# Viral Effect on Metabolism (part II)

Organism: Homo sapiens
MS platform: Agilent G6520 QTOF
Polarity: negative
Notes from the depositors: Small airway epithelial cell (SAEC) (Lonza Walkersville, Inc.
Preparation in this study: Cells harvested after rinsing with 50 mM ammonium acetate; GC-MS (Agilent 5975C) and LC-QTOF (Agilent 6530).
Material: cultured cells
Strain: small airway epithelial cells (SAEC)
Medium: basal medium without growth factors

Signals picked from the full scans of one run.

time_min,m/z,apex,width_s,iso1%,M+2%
0.14,388.814,1.1e3,37,-,-
0.15,271.022,1.0e3,9,-,-
0.24,185.154,1.1e3,44,-,-
0.25,134.973,9.6e2,72,-,-
0.27,194.937,1.4e3,67,-,-
0.29,156.949,9.3e2,8,-,-
0.30,275.107,1.4e3,14,-,-
0.32,248.050,1.5e3,5,-,-
0.32,286.911,1.4e3,88,-,-
0.34,165.022,1.1e3,16,-,-
0.35,271.018,1.1e3,16,-,-
0.35,156.951,9.3e2,11,-,-
0.37,345.088,1.2e3,38,-,-
0.39,210.926,1.3e3,15,-,-
0.40,292.890,9.5e2,48,-,-
0.42,244.988,8.8e2,29,-,-
0.44,275.106,1.8e3,33,-,-
0.47,132.996,1.4e3,63,-,-
0.47,263.100,9.6e2,23,-,-
0.52,196.995,8.8e2,27,-,-
0.54,265.029,1.2e3,22,-,-
0.55,327.017,1.5e3,21,-,-
0.64,138.019,9.6e2,43,-,-
0.65,220.066,1.3e3,21,-,-
0.65,194.984,9.7e2,17,-,-
0.69,199.170,1.5e3,100,-,-
0.70,307.012,1.8e3,64,-,-
0.70,269.246,1.1e3,44,-,-
0.70,347.012,1.1e3,37,-,-
0.74,248.051,1.5e3,26,-,-
0.74,352.854,9.6e2,26,-,-
0.74,339.199,9.0e2,28,-,-
0.79,244.984,9.1e2,21,-,-
0.80,444.969,1.4e3,12,-,-
0.80,291.101,1.2e3,6,-,-
0.80,194.983,8.9e2,12,-,-
0.82,607.380,1.1e3,39,-,-
0.82,186.974,1.0e3,32,-,-
0.84,210.926,1.3e3,10,-,-
0.85,330.980,2.2e3,9,-,-
0.85,263.041,2.1e3,41,-,-
0.85,287.103,8.9e2,14,-,-
0.87,344.987,1.3e3,50,-,-
0.89,194.057,1.1e3,57,-,-
0.90,185.155,9.2e2,14,-,-
0.92,341.031,1.4e3,21,-,-
0.94,237.089,1.1e3,27,-,-
0.95,248.052,1.6e3,16,-,-
0.97,318.148,1.1e3,69,-,-
0.99,263.043,2.3e3,48,-,-
1.00,271.014,1.3e3,6,-,-
1.02,286.047,9.0e2,22,-,-
1.05,265.146,1.3e3,13,-,-
1.05,287.099,1.1e3,11,-,-
1.07,286.102,2.2e3,109,-,-
1.07,269.041,1.4e3,7,-,-
1.07,271.020,1.0e3,9,-,-
1.07,291.098,9.3e2,11,-,-
1.09,327.012,1.6e3,11,-,-
1.09,312.986,9.8e2,26,-,-
1.10,249.974,8.9e2,31,-,-
1.12,265.028,1.0e3,12,-,-
1.14,394.974,1.7e3,106,-,-
1.14,248.051,1.6e3,24,-,-
1.15,263.104,9.0e2,12,-,-
1.17,119.136,1.5e3,10,-,-
1.17,210.927,1.2e3,12,-,-
1.17,174.957,1.1e3,38,-,-
1.19,327.016,1.7e3,19,-,-
1.19,419.239,8.8e2,53,-,-
1.20,341.027,1.3e3,21,-,-
1.22,165.021,1.2e3,72,-,-
1.22,257.046,9.5e2,25,-,-
1.24,250.035,9.2e2,33,-,-
1.27,334.143,1.1e3,42,-,-
1.29,344.986,1.3e3,13,-,-
1.29,194.055,1.2e3,10,-,-
1.29,807.989,8.8e2,57,-,-
1.30,580.962,9.8e2,89,-,-
1.32,262.074,1.3e3,16,-,-
1.34,183.007,1.3e3,105,-,-
1.34,265.148,1.2e3,41,-,-
1.34,271.020,1.0e3,8,-,-
1.34,287.099,9.3e2,18,-,-
1.37,307.015,1.6e3,21,-,-
1.37,210.923,1.2e3,26,-,-
1.37,289.073,9.9e2,20,-,-
1.39,263.100,1.1e3,19,-,-
1.39,156.950,1.1e3,29,-,-
1.39,195.041,9.4e2,21,-,-
1.39,416.267,9.3e2,72,-,-
1.39,186.974,8.9e2,28,-,-
1.44,344.990,9.8e2,7,-,-
1.45,194.937,1.3e3,18,-,-
1.45,194.986,1.1e3,45,-,-
1.47,341.027,1.7e3,18,-,-
1.47,334.142,9.1e2,7,-,-
1.49,365.263,1.3e3,32,-,-
1.52,271.015,1.0e3,6,-,-
1.52,339.198,8.8e2,50,-,-
1.54,248.049,1.6e3,14,-,-
1.54,291.101,1.3e3,30,-,-
1.54,276.049,1.1e3,103,-,-
1.55,255.027,1.9e3,39,-,-
1.55,316.062,1.2e3,41,-,-
1.55,287.102,1.1e3,8,-,-
1.55,210.927,9.5e2,9,-,-
1.57,330.982,2.5e3,67,-,-
1.59,269.247,1.2e3,37,-,-
1.60,234.048,1.6e3,103,-,-
1.60,307.010,1.6e3,19,21,-
1.60,341.030,1.2e3,23,-,-
1.62,271.016,1.1e3,15,-,-
1.62,312.988,9.2e2,18,-,-
1.64,265.026,9.7e2,18,-,-
1.67,174.955,1.0e3,7,-,-
1.69,194.987,1.0e3,6,-,-
1.72,225.080,2.5e3,102,-,-
1.72,242.175,1.9e3,9,-,-
1.72,596.525,1.7e3,9,53,-
1.72,343.169,1.3e3,4,-,-
1.72,194.057,1.2e3,43,-,-
1.72,352.855,1.1e3,18,-,-
1.72,354.854,8.9e2,41,-,-
1.74,401.325,2.5e3,8,-,-
1.74,373.294,1.6e3,6,33,-
1.74,165.035,1.6e3,5,-,-
1.74,119.135,1.5e3,29,-,-
1.74,343.319,9.8e2,10,-,-
1.74,337.328,9.7e2,6,-,-
1.75,375.310,1.7e3,6,-,-
1.75,341.305,1.7e3,13,-,-
1.75,223.025,1.3e3,9,-,-
1.75,365.260,1.2e3,8,-,-
1.77,239.059,2.1e3,4,-,-
1.77,842.582,1.7e3,14,68,-
1.77,313.078,1.6e3,8,-,-
1.77,697.478,1.5e3,4,-,-
1.77,756.544,1.1e3,16,-,-
1.79,671.465,1.8e3,13,-,-
1.79,814.553,1.7e3,14,-,-
1.79,795.544,1.3e3,14,-,-
1.79,807.588,1.2e3,21,-,-
1.79,826.527,9.7e2,8,-,-
1.79,906.584,8.9e2,11,-,-
1.80,773.465,1.6e3,11,-,-
1.80,739.500,1.6e3,6,-,-
1.80,645.437,1.1e3,12,-,-
1.80,643.429,1.0e3,10,-,-
1.80,748.541,9.7e2,7,-,-
1.82,759.563,2.4e3,8,-,-
1.82,781.474,2.0e3,10,-,-
1.82,752.542,1.9e3,11,-,-
1.82,750.543,1.6e3,14,61,-
1.82,365.108,1.3e3,32,-,-
1.82,760.556,1.3e3,6,-,-
1.82,783.449,1.3e3,10,-,-
1.82,633.395,1.3e3,11,-,-
1.82,757.442,1.2e3,14,-,-
1.82,695.433,1.1e3,7,-,-
1.82,618.339,1.1e3,8,-,-
1.82,521.303,9.6e2,12,-,-
1.82,589.360,9.4e2,11,-,-
1.82,606.348,8.9e2,9,-,-
1.84,609.361,2.4e3,9,-,-
1.84,391.240,1.9e3,18,-,-
1.84,463.288,1.8e3,21,-,-
1.84,740.499,1.6e3,10,-,-
1.84,390.327,1.6e3,7,-,-
1.84,263.099,1.6e3,8,-,-
1.84,564.341,1.6e3,15,-,-
1.84,802.580,1.6e3,12,-,-
1.84,583.347,1.5e3,17,-,-
1.84,361.190,1.4e3,19,-,-
1.84,672.469,1.2e3,18,-,-
1.84,420.241,1.2e3,6,-,-
1.84,545.294,1.0e3,15,-,-
1.84,538.325,1.0e3,14,-,-
1.84,716.532,9.2e2,11,-,-
1.84,478.261,9.1e2,12,-,-
1.85,502.247,2.4e3,8,-,-
1.85,698.544,2.3e3,13,-,-
1.85,534.488,2.1e3,18,43,-
1.85,556.325,1.9e3,11,-,-
1.85,508.472,1.7e3,15,-,-
1.85,460.283,1.5e3,8,-,-
1.85,476.309,1.4e3,6,-,-
1.85,263.102,1.4e3,9,-,-
1.85,565.330,1.3e3,6,-,-
1.85,667.421,1.3e3,10,-,-
1.85,404.232,1.2e3,21,-,-
1.85,486.255,1.2e3,18,-,-
1.85,944.940,1.2e3,4,-,-
1.85,636.367,1.2e3,8,-,-
1.85,554.330,1.1e3,13,-,-
1.85,610.354,1.1e3,10,-,-
1.85,387.308,1.1e3,5,-,-
1.85,528.274,1.1e3,10,-,-
1.85,428.269,1.1e3,8,-,-
1.85,495.285,1.1e3,24,-,-
1.85,580.959,1.1e3,8,-,-
1.85,566.323,1.0e3,7,-,-
1.85,530.300,1.0e3,13,-,-
1.85,775.434,9.6e2,14,-,-
1.85,618.474,9.4e2,6,-,-
1.85,287.100,9.2e2,7,-,-
1.85,496.274,9.0e2,15,-,-
1.87,644.959,2.5e3,8,-,-
1.87,291.102,2.3e3,14,-,-
1.87,487.282,2.3e3,19,-,-
1.87,502.254,2.1e3,15,-,-
1.87,475.303,2.1e3,18,-,-
1.87,594.962,2.1e3,8,-,-
1.87,380.976,1.9e3,53,-,-
1.87,430.974,1.8e3,59,-,-
1.87,435.276,1.7e3,12,-,-
1.87,625.387,1.4e3,17,-,-
1.87,637.364,1.4e3,7,-,-
1.87,269.045,1.3e3,12,-,-
1.87,661.377,1.2e3,14,-,-
1.87,194.987,1.2e3,13,-,-
1.87,714.507,1.1e3,11,-,-
1.87,742.531,1.0e3,12,-,-
1.87,629.361,9.5e2,15,-,-
1.87,623.370,9.4e2,10,-,-
1.89,544.965,2.3e3,8,-,-
1.89,494.969,2.3e3,7,-,-
1.89,275.105,2.2e3,72,-,-
1.89,489.288,2.1e3,12,-,-
1.89,418.252,1.8e3,16,-,-
1.89,444.971,1.8e3,11,-,-
1.89,318.148,1.7e3,18,-,-
1.89,599.377,1.6e3,17,-,-
1.89,592.335,1.6e3,10,-,-
1.89,530.965,1.4e3,10,-,-
1.89,757.431,1.4e3,6,-,-
1.89,531.289,1.3e3,17,-,-
1.89,377.192,1.2e3,16,-,-
1.89,289.117,1.0e3,11,-,-
1.89,430.249,1.0e3,18,-,-
1.89,289.077,9.6e2,21,-,-
1.89,636.357,9.5e2,15,-,-
1.89,499.288,9.5e2,5,-,-
1.89,539.310,9.2e2,12,-,-
1.90,174.059,2.4e3,25,-,-
1.90,445.197,1.9e3,10,-,-
1.90,334.144,1.8e3,17,-,-
1.90,220.065,1.7e3,15,-,-
1.90,503.279,1.6e3,17,-,-
1.90,474.264,1.6e3,13,-,-
1.90,388.134,1.6e3,16,-,-
1.90,571.468,1.3e3,17,-,-
1.90,574.311,1.2e3,13,-,-
1.90,456.258,1.1e3,7,-,-
1.90,649.354,9.8e2,4,-,-
1.90,425.295,9.5e2,25,-,-
1.90,603.344,9.2e2,21,-,-
1.90,497.282,9.1e2,17,-,-
1.92,325.020,2.5e3,15,-,-
1.92,188.939,2.4e3,26,-,-
1.92,575.489,2.2e3,19,-,-
1.92,255.026,2.1e3,31,-,-
1.92,345.089,2.0e3,16,-,-
1.92,599.498,1.9e3,19,45,-
1.92,262.073,1.6e3,67,-,-
1.92,576.493,1.5e3,19,-,-
1.92,257.046,1.4e3,17,-,-
1.92,460.294,1.2e3,13,-,-
1.92,500.264,1.1e3,15,-,-
1.92,61.989,1.0e3,31,-,-
1.92,664.354,9.1e2,11,-,-
1.94,591.336,2.1e3,23,-,-
1.94,635.364,2.0e3,17,-,-
1.94,517.283,1.8e3,17,-,-
1.94,204.913,1.8e3,28,-,-
1.94,529.286,1.5e3,21,-,-
1.94,261.128,1.4e3,25,-,-
1.94,617.356,1.3e3,8,-,-
1.94,494.296,1.0e3,16,-,-
1.94,444.250,1.0e3,7,-,-
1.94,543.303,1.0e3,11,-,-
1.94,347.213,1.0e3,19,-,-
1.94,623.362,1.0e3,10,-,-
1.94,134.973,1.0e3,39,-,-
1.94,392.239,9.2e2,15,-,-
1.95,473.277,2.4e3,22,-,-
1.95,544.447,1.6e3,17,-,-
1.95,515.291,1.5e3,17,-,-
1.95,592.329,1.5e3,15,-,-
1.95,304.170,1.4e3,21,-,-
1.95,327.020,9.3e2,11,-,-
1.95,693.433,9.1e2,5,-,-
1.97,459.309,2.4e3,23,-,-
1.97,570.465,2.2e3,21,-,-
1.97,470.254,1.8e3,17,-,-
1.97,661.368,1.3e3,9,-,-
1.97,472.258,1.3e3,12,-,-
1.97,176.982,1.3e3,27,-,-
1.97,513.290,1.3e3,16,-,-
1.97,505.272,1.1e3,18,-,-
1.97,689.360,1.0e3,10,-,-
1.97,545.450,9.7e2,14,-,-
1.99,609.353,1.9e3,10,-,-
1.99,174.957,1.1e3,30,-,-
1.99,116.998,1.0e3,74,-,-
2.00,390.252,2.3e3,21,-,-
2.00,546.453,1.2e3,17,-,-
2.00,780.027,1.1e3,65,-,-
2.00,390.325,9.1e2,12,-,-
2.02,501.271,1.1e3,25,-,-
2.02,682.587,9.9e2,18,-,-
2.04,232.922,1.0e3,16,-,-
2.05,462.284,1.0e3,8,-,-
2.09,148.041,1.0e3,21,-,-
2.10,315.287,1.6e3,19,32,-
2.10,365.250,1.2e3,4,-,-
2.14,445.189,2.0e3,19,-,-
2.14,343.169,1.3e3,17,-,-
2.17,271.009,1.0e3,7,-,-
2.22,365.263,1.4e3,37,-,-
2.22,449.345,1.3e3,7,-,-
2.24,386.817,1.2e3,28,-,-
2.24,185.154,1.0e3,52,-,-
2.24,265.017,9.6e2,8,-,-
2.25,212.075,1.9e3,9,-,-
2.25,352.855,1.1e3,28,-,-
2.25,227.108,1.1e3,6,-,-
2.27,388.816,1.2e3,22,-,-
2.27,354.853,1.2e3,44,-,-
2.27,144.045,1.1e3,9,-,-
2.27,223.025,8.8e2,42,-,-
2.29,215.035,1.7e3,11,-,-
2.29,258.920,1.5e3,6,-,-
2.29,183.007,1.3e3,12,-,-
2.29,220.065,1.3e3,12,-,-
2.29,130.995,1.0e3,7,-,-
2.29,234.999,1.0e3,10,-,-
2.29,336.900,9.1e2,8,-,-
2.30,232.923,2.2e3,10,-,-
2.30,194.939,2.0e3,19,-,-
2.30,196.997,1.5e3,7,-,-
2.30,117.002,1.5e3,10,-,-
2.30,738.519,1.3e3,5,-,-
2.30,739.537,1.3e3,6,-,-
2.30,282.254,1.3e3,13,-,-
2.30,269.044,1.2e3,15,-,-
2.30,165.030,1.2e3,7,-,-
2.30,347.010,1.1e3,12,-,-
2.30,1036.043,8.9e2,9,-,-
2.32,265.146,2.1e3,7,-,-
2.32,365.109,1.9e3,8,-,-
2.32,132.996,1.3e3,9,-,-
2.32,262.075,1.3e3,9,-,-
2.32,257.238,1.2e3,14,-,-
2.32,265.026,1.1e3,5,-,-
2.32,285.271,1.1e3,10,-,-
2.32,397.134,1.1e3,6,-,-
2.32,706.993,1.1e3,274,-,-
2.32,994.031,1.0e3,13,-,-
2.32,323.217,1.0e3,14,-,-
2.32,293.180,9.8e2,6,-,-
2.32,213.185,8.8e2,15,-,-
2.33,137.027,2.5e3,12,-,-
2.33,202.054,2.2e3,8,-,-
2.33,261.059,2.1e3,11,-,-
2.33,123.012,1.4e3,11,-,-
2.33,312.986,1.3e3,6,-,-
2.33,235.044,1.1e3,12,-,-
2.33,307.009,1.1e3,16,-,-
2.33,693.974,1.0e3,10,-,-
2.33,706.988,9.5e2,10,-,-
2.33,390.967,9.3e2,7,-,-
2.35,199.170,1.9e3,44,-,-
2.35,183.006,1.7e3,12,-,-
2.35,127.003,1.6e3,14,-,-
2.35,112.986,1.6e3,11,-,-
2.35,196.994,1.5e3,10,-,-
2.35,231.007,1.4e3,7,-,-
2.35,1010.025,1.3e3,13,-,-
2.35,691.975,1.2e3,17,-,-
2.35,292.890,1.2e3,5,-,-
2.35,138.020,1.2e3,72,-,-
2.35,242.216,9.3e2,20,-,-
2.37,339.201,2.3e3,10,-,-
2.37,269.247,2.0e3,14,-,-
2.37,866.006,1.6e3,13,-,-
2.37,297.150,1.5e3,16,-,-
2.37,783.004,1.5e3,8,-,-
2.37,727.995,1.4e3,11,-,-
2.37,1031.979,1.0e3,11,80,-
2.37,1008.034,1.0e3,13,-,-
2.37,840.003,9.5e2,11,-,-
2.37,581.955,9.2e2,10,-,-
2.38,802.581,2.6e3,5,-,-
2.38,730.535,2.6e3,5,-,-
2.38,842.582,2.5e3,5,48,-
2.38,758.565,2.5e3,4,-,-
2.38,797.550,2.4e3,5,-,-
2.38,826.530,2.3e3,6,56,-
2.38,645.450,2.1e3,5,-,-
